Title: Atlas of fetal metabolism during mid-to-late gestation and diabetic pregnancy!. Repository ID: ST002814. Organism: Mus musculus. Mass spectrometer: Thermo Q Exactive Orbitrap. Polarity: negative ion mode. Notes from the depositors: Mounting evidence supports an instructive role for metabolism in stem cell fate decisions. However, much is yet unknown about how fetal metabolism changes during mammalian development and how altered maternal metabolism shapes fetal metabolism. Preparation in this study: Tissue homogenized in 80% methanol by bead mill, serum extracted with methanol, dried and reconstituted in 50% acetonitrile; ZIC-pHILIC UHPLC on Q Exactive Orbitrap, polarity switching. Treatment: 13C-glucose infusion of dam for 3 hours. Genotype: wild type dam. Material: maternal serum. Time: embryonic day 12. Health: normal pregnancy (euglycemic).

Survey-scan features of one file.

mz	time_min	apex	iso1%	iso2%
162.076	0.44	8.2e3	-	-
100.984	0.61	3.0e5	-	-
169.085	0.61	1.3e4	-	-
182.927	0.66	1.3e4	-	-
184.977	0.66	8.4e3	-	-
183.031	0.72	4.2e4	-	-
182.995	0.72	3.7e4	-	-
94.991	0.72	1.6e4	-	-
184.994	0.72	1.1e4	-	-
182.930	0.78	5.0e4	-	-
182.938	0.84	8.7e4	-	-
182.924	0.84	1.2e4	-	-
167.052	0.95	2.1e4	-	-
182.956	1.12	1.0e5	-	-
305.993	1.12	8.0e3	-	-
173.956	1.17	2.0e4	-	-
343.062	1.17	1.9e4	-	-
94.991	1.17	1.3e4	-	-
100.984	1.23	3.1e5	-	-
172.956	1.23	1.9e5	-	-
169.086	1.29	1.7e4	-	-
182.988	1.39	1.2e5	-	-
933.531	1.44	3.3e5	-	-
857.515	1.44	3.0e5	-	-
428.206	1.49	3.3e5	-	-
326.146	1.49	3.2e5	-	-
942.553	1.49	3.1e5	-	-
339.325	1.49	2.8e5	-	-
547.620	1.49	2.4e5	-	-
77.588	1.49	2.0e5	-	-
70.816	1.53	3.0e5	-	-
121.572	1.53	2.9e5	-	-
136.821	1.53	2.2e5	-	-
72.590	1.53	1.6e5	-	-
325.310	1.58	3.1e5	-	-
486.004	1.58	3.0e5	-	-
546.947	1.58	3.0e5	-	-
355.261	1.58	2.9e5	-	-
816.536	1.58	2.5e5	-	-
70.312	1.58	1.9e5	-	-
547.412	1.62	3.3e5	-	-
251.139	1.62	2.9e5	-	-
265.216	1.62	2.8e5	-	-
239.058	1.62	2.5e5	-	-
194.154	1.62	2.4e5	-	-
295.263	1.62	2.4e5	-	-
85.028	1.67	2.9e5	-	-
429.154	1.67	2.9e5	-	-
248.079	1.67	2.8e5	-	-
315.216	1.67	2.4e5	-	-
215.164	1.67	2.4e5	-	-
296.395	1.71	3.3e5	-	-
298.274	1.71	3.2e5	-	-
227.139	1.71	2.7e5	-	-
274.216	1.71	2.4e5	-	-
154.122	1.71	2.4e5	-	-
268.227	1.71	2.3e5	-	-
374.199	1.71	2.2e5	-	-
295.154	1.71	2.2e5	-	-
153.090	1.71	1.8e5	-	-
311.221	1.76	3.2e5	-	-
429.193	1.76	3.1e5	-	-
501.277	1.76	2.8e5	-	-
273.133	1.76	2.4e5	-	-
255.159	1.76	2.1e5	-	-
476.277	1.76	2.0e5	-	-
227.128	1.76	2.0e5	-	-
197.117	1.76	1.6e5	-	-
602.308	1.81	2.8e5	-	-
279.122	1.81	2.7e5	-	-
307.211	1.81	2.5e5	-	-
139.111	1.81	2.4e5	-	-
165.039	1.81	2.4e5	-	-
119.049	1.81	2.4e5	-	-
435.249	1.85	3.3e5	-	-
342.227	1.85	3.2e5	-	-
113.059	1.85	3.2e5	-	-
150.947	1.85	2.3e5	-	-
299.221	1.85	2.3e5	-	-
143.070	1.90	3.1e5	-	-
391.284	1.90	2.6e5	-	-
211.096	1.90	2.0e5	-	-
363.217	1.90	1.8e5	-	-
285.125	1.94	3.3e5	-	-
173.117	1.94	3.1e5	-	-
183.101	1.94	2.6e5	-	-
331.190	1.94	2.4e5	-	-
198.149	1.94	2.4e5	-	-
201.112	1.94	1.9e5	-	-
213.112	1.94	1.7e5	-	-
285.133	1.94	1.4e5	-	-
274.129	1.99	3.0e5	-	-
309.169	1.99	2.7e5	-	-
212.128	1.99	2.7e5	-	-
189.112	1.99	2.2e5	-	-
227.091	1.99	2.2e5	-	-
215.091	1.99	2.2e5	-	-
243.122	1.99	1.9e5	-	-
173.080	1.99	1.0e5	-	-
221.138	2.03	2.0e5	-	-
203.091	2.03	1.5e5	-	-
137.023	2.13	3.3e5	-	-
93.033	2.13	2.4e5	-	-
203.001	2.13	1.3e5	-	-
113.023	2.13	1.2e5	-	-
156.065	2.13	1.0e5	-	-
249.087	2.18	1.5e5	-	-
161.117	2.18	1.1e5	-	-
182.954	2.18	9.5e4	-	-
246.134	2.18	8.1e4	-	-
207.122	2.18	7.1e4	-	-
215.055	2.18	4.2e4	-	-
91.020	2.23	2.5e5	-	-
103.075	2.23	2.3e5	-	-
206.021	2.23	1.6e5	-	-
182.935	2.23	1.3e5	-	-
165.054	2.23	1.2e5	-	-
353.009	2.23	1.1e5	-	-
242.006	2.23	8.7e4	-	-
255.118	2.23	5.9e4	-	-
78.957	2.23	5.4e4	-	-
171.112	2.28	9.3e4	-	-
200.091	2.28	5.7e4	-	-
243.086	2.28	4.5e4	-	-
139.005	2.32	5.1e4	-	-
217.126	2.32	3.1e4	-	-
206.138	2.38	2.5e5	-	-
173.985	2.38	9.2e4	-	-
182.955	2.38	8.8e4	-	-
245.092	2.42	2.1e5	21	-
115.002	2.42	8.0e4	-	-
192.989	2.42	7.1e4	-	-
98.023	2.42	6.5e4	-	-
247.027	2.42	6.4e4	-	-
672.400	2.42	5.7e4	-	-
127.050	2.42	5.7e4	-	-
133.085	2.42	5.3e4	-	-
250.144	2.42	3.1e4	-	-
111.044	2.42	3.0e4	-	-
191.091	2.42	2.7e4	-	-
241.082	2.47	2.1e5	-	-
99.007	2.47	1.0e5	-	-
727.370	2.47	7.6e4	-	-
89.059	2.47	7.3e4	-	-
415.080	2.47	3.2e4	-	-
188.034	2.47	3.0e4	-	-
183.028	2.53	1.0e5	-	-
109.028	2.53	5.6e4	-	-
277.059	2.53	4.1e4	-	-
233.102	2.53	3.6e4	-	-
295.081	2.53	3.0e4	-	-
121.039	2.58	2.3e5	-	-
98.954	2.58	1.6e5	-	-
142.956	2.58	9.6e4	-	-
217.016	2.58	7.6e4	-	-
304.077	2.58	4.3e4	-	-
182.946	2.58	3.6e4	-	-
417.117	2.58	3.3e4	-	-
144.953	2.58	3.0e4	-	-
263.058	2.63	6.2e4	-	-
214.050	2.63	4.4e4	-	-
101.023	2.68	1.4e5	-	-
130.930	2.68	1.3e5	-	-
114.935	2.68	9.9e4	-	-
131.033	2.68	6.9e4	-	-
165.021	2.68	4.8e4	-	-
162.901	2.68	3.1e4	-	-
121.075	2.68	2.9e4	-	-
728.373	2.68	2.7e4	-	-
165.031	2.68	1.9e4	-	-
157.060	2.68	1.6e4	-	-
151.050	2.73	3.3e5	-	-
173.044	2.73	5.5e4	-	-
134.863	2.73	4.2e4	-	-
125.899	2.73	4.2e4	-	-
87.052	2.73	3.6e4	-	-
321.146	2.73	2.8e4	-	-
125.023	2.73	2.2e4	-	-
101.070	2.73	2.2e4	-	-
485.071	2.73	1.9e4	-	-
176.037	2.78	2.7e5	-	-
144.065	2.78	2.2e5	-	-
123.900	2.78	1.3e5	-	-
132.866	2.78	6.9e4	-	-
132.928	2.78	5.9e4	-	-
184.966	2.78	5.6e4	-	-
116.933	2.78	4.7e4	-	-
235.117	2.78	4.5e4	-	-
351.156	2.78	2.2e4	-	-
237.133	2.78	2.0e4	-	-
127.896	2.78	1.9e4	-	-
361.044	2.83	1.4e5	-	-
105.934	2.83	9.6e4	-	-
124.990	2.83	6.4e4	-	-
167.046	2.83	6.0e4	-	-
186.076	2.83	5.9e4	-	-
231.076	2.83	5.1e4	-	-
208.094	2.83	3.9e4	-	-
180.032	2.83	3.2e4	-	-
219.086	2.83	2.6e4	-	-
174.054	2.83	2.3e4	-	-
199.017	2.83	1.9e4	-	-
182.927	2.83	1.7e4	-	-
329.099	2.83	1.7e4	-	-
142.049	2.88	2.8e5	7	-
188.001	2.88	2.7e5	-	-
186.055	2.88	1.4e5	-	-
182.954	2.88	9.6e4	-	-
211.036	2.88	5.8e4	-	-
151.005	2.88	4.3e4	-	-
229.118	2.88	4.3e4	-	-
283.081	2.88	4.1e4	-	-
138.054	2.88	4.1e4	-	-
224.031	2.88	4.0e4	-	-
204.980	2.88	3.2e4	-	-
169.016	2.88	2.8e4	-	-
255.087	2.88	1.7e4	-	-
239.091	2.88	1.4e4	-	-
119.070	2.94	1.9e5	-	-
199.060	2.94	1.9e5	-	-
155.070	2.94	1.6e5	-	-
188.091	2.94	1.1e5	-	-
154.062	2.94	1.0e5	-	-
182.898	2.94	9.2e4	-	-
127.038	2.94	6.9e4	-	-
137.034	2.94	6.6e4	-	-
151.015	2.94	5.8e4	-	-
177.021	2.94	5.0e4	-	-
113.034	2.94	3.8e4	-	-
153.031	2.94	3.8e4	-	-
416.946	2.94	2.9e4	-	-
145.024	2.94	2.7e4	-	-
413.137	2.94	2.5e4	-	-
232.118	2.94	2.5e4	-	-
97.064	2.94	2.4e4	-	-
459.092	2.94	1.6e4	-	-
233.011	2.99	2.7e4	-	-
210.043	2.99	2.2e4	-	-
168.998	2.99	1.9e4	-	-
160.023	2.99	1.7e4	-	-
161.007	2.99	1.6e4	-	-
243.134	2.99	1.5e4	-	-
168.029	2.99	1.3e4	-	-
227.066	3.04	1.7e5	21	-
713.354	3.04	3.4e4	-	-
397.171	3.04	2.2e4	-	-
152.045	3.04	2.1e4	-	-
133.990	3.10	2.5e5	-	-
445.076	3.10	7.4e4	25	30
290.062	3.10	4.9e4	-	-
182.929	3.10	4.4e4	-	-
249.048	3.10	2.0e4	-	-
204.912	3.10	1.9e4	-	-
180.065	3.10	1.5e4	-	-
173.117	3.10	1.2e4	-	-
227.996	3.15	1.2e5	-	-
197.962	3.15	5.1e4	-	-
145.013	3.15	2.0e4	-	-
203.996	3.15	1.8e4	-	-
162.021	3.15	1.7e4	-	-
222.076	3.20	7.1e4	-	-
103.066	3.20	6.4e4	-	-
226.047	3.20	6.2e4	-	-
188.938	3.20	3.9e4	-	-
432.139	3.20	3.5e4	-	-
203.001	3.20	3.5e4	-	-
290.028	3.20	2.4e4	-	-
158.060	3.20	2.0e4	-	-
87.053	3.20	1.9e4	-	-
162.076	3.20	1.7e4	-	-
266.040	3.20	1.6e4	-	-
228.931	3.20	1.5e4	-	-
206.045	3.26	1.1e5	-	-
182.937	3.26	1.0e5	-	-
182.955	3.26	9.1e4	-	-
250.036	3.26	8.8e4	-	-
136.990	3.26	8.0e4	-	-
122.966	3.26	6.6e4	-	-
220.935	3.26	3.8e4	-	-
415.153	3.26	3.7e4	-	-
184.934	3.26	3.2e4	-	-
103.046	3.26	2.2e4	-	-
140.977	3.26	2.0e4	-	-
204.097	3.26	1.9e4	-	-
358.879	3.26	1.7e4	-	-
182.991	3.31	1.1e5	-	-
182.044	3.31	3.0e4	-	-
279.994	3.31	2.8e4	-	-
378.030	3.31	2.8e4	-	-
392.964	3.31	2.6e4	-	-
181.085	3.31	1.7e4	-	-
100.039	3.31	1.4e4	-	-
179.033	3.37	2.7e5	10	-
207.086	3.37	7.3e4	-	-
390.967	3.37	7.1e4	-	-
276.930	3.37	6.4e4	-	-
215.102	3.37	6.2e4	-	-
126.951	3.37	3.8e4	-	-
359.029	3.37	2.4e4	-	-
138.986	3.37	1.9e4	-	-
111.007	3.37	1.7e4	-	-
88.002	3.37	1.3e4	-	-
335.901	3.37	1.3e4	-	-
115.002	3.42	7.3e4	-	-
183.030	3.42	5.3e4	-	-
215.066	3.42	2.5e4	-	-
440.075	3.47	1.2e5	31	-
211.967	3.47	7.3e4	-	-
212.084	3.47	7.2e4	-	-
103.049	3.47	5.8e4	-	-
212.012	3.47	5.8e4	-	-
212.010	3.47	4.7e4	-	-
215.072	3.47	4.1e4	-	-
211.919	3.47	4.0e4	-	-
107.049	3.47	4.0e4	-	-
273.976	3.47	4.0e4	-	-
213.000	3.47	3.3e4	-	-
263.038	3.47	2.5e4	-	-
249.957	3.47	2.3e4	-	-
401.044	3.47	1.6e4	-	-
392.030	3.47	1.6e4	-	-
265.147	3.47	1.4e4	-	-
233.983	3.53	1.4e5	-	-
423.089	3.53	1.3e5	16	-
385.966	3.53	1.1e5	-	-
79.955	3.53	7.4e4	-	-
259.013	3.53	7.3e4	-	-
194.905	3.53	6.9e4	-	-
446.992	3.53	6.1e4	-	-
116.927	3.53	6.0e4	-	-
135.943	3.53	4.7e4	-	-
431.111	3.53	2.8e4	-	-
132.043	3.53	2.3e4	-	-
489.939	3.53	2.1e4	-	-
463.942	3.53	2.1e4	-	-
86.023	3.53	2.1e4	-	-
507.949	3.53	1.9e4	-	-
171.076	3.53	1.5e4	-	-
199.952	3.53	1.1e4	-	-
90.017	3.58	1.4e5	-	-
182.938	3.58	1.0e5	-	-
165.054	3.58	6.7e4	-	-
184.966	3.58	5.8e4	-	-
298.912	3.58	4.9e4	-	-
132.011	3.58	3.7e4	-	-
134.046	3.58	3.4e4	-	-
105.054	3.58	3.4e4	-	-
177.039	3.58	3.2e4	-	-
183.101	3.58	1.9e4	-	-
240.084	3.58	1.8e4	-	-
215.046	3.58	1.8e4	-	-
320.894	3.58	1.8e4	-	-
221.005	3.58	1.4e4	-	-
479.122	3.58	1.3e4	-	-
198.953	3.64	8.8e4	-	-
402.012	3.64	6.0e4	-	-
154.086	3.64	5.6e4	-	-
153.018	3.64	3.6e4	-	-
248.113	3.64	2.5e4	-	-
182.999	3.64	2.3e4	-	-
119.049	3.64	1.5e4	-	-
132.028	3.64	1.2e4	-	-
182.935	3.69	1.2e5	-	-
122.023	3.69	3.6e4	-	-
407.013	3.69	3.1e4	-	-
197.057	3.69	2.9e4	-	-
221.029	3.69	2.8e4	-	-
200.001	3.69	2.5e4	-	-
269.078	3.69	2.4e4	-	-
172.039	3.69	1.8e4	-	-
273.028	3.69	1.5e4	-	-
73.021	3.69	1.3e4	-	-
164.001	3.75	1.8e5	-	-
110.974	3.75	1.0e5	-	-
379.014	3.75	5.0e4	-	-
240.098	3.75	1.9e4	-	-
362.968	3.75	1.8e4	-	-
214.987	3.75	1.6e4	-	-
130.021	3.75	1.6e4	-	-
189.003	3.80	3.0e5	11	-
117.018	3.80	2.5e5	7	-
174.054	3.80	1.5e5	-	-
161.008	3.80	9.9e4	-	-
258.920	3.80	8.5e4	-	-
332.143	3.80	8.4e4	-	-
185.012	3.80	7.8e4	-	-
356.028	3.80	6.2e4	-	-
336.897	3.80	5.1e4	-	-
103.030	3.80	4.8e4	-	-
202.071	3.80	4.8e4	-	-
256.154	3.80	2.5e4	-	-
197.956	3.80	2.5e4	-	-
89.041	3.80	2.2e4	-	-
470.007	3.80	2.0e4	-	-
184.968	3.80	2.0e4	-	-
210.985	3.80	1.8e4	-	-
410.040	3.80	1.8e4	-	-
392.067	3.80	1.8e4	-	-
112.039	3.80	1.7e4	-	-
259.920	3.80	1.6e4	-	-
